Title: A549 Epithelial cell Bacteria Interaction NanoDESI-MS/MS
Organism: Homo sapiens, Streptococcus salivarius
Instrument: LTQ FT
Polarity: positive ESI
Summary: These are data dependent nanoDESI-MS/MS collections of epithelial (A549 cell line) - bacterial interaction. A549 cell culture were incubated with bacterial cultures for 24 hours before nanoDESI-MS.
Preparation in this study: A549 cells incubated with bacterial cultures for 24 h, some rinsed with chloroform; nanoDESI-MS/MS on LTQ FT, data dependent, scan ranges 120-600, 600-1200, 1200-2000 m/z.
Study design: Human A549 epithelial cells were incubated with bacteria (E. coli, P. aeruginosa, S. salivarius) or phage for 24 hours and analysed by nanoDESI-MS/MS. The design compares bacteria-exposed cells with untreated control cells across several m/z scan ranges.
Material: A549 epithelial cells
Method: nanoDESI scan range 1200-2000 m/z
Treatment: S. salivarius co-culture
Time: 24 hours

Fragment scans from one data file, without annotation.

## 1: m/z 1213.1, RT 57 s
1193.3;999, 1194.7;689, 1165.0;508, 1180.1;472, 1195.4;438, 1188.3;416, 1147.4;409, 1196.0;359, 1190.2;357, 1191.5;348, 1197.8;302, 1180.9;287, 1192.4;230, 1110.5;226

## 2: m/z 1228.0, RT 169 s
1210.6;999, 1209.2;393, 1208.4;372, 1198.6;299, 1209.9;272, 1193.3;266, 1211.4;221, 1187.5;216, 1182.6;203, 1200.8;185, 1165.7;146, 1196.4;126, 1097.3;124, 1166.5;114

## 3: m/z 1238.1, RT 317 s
1216.2;999, 1212.2;868, 1218.8;789, 1190.0;622, 1219.8;596, 1220.7;562, 1216.8;452, 1215.4;412, 1181.9;337, 1192.8;330, 1198.3;322, 1189.2;316, 1207.4;310, 1195.1;290

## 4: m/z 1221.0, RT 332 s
1195.9;999, 1198.6;823, 1191.0;475, 1201.1;475, 1200.4;443, 1202.9;430, 1192.1;249, 1131.6;181, 1188.9;180, 1062.2;146, 1168.0;140, 1183.6;134, 1199.1;130, 1046.9;126

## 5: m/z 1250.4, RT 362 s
1231.5;999, 1224.6;706, 1227.6;522, 1230.7;510, 1230.1;509, 1232.7;503, 1226.8;480, 1212.6;455, 1228.6;400, 1233.8;364, 1225.9;330, 1207.1;275, 1219.5;229, 1196.4;221
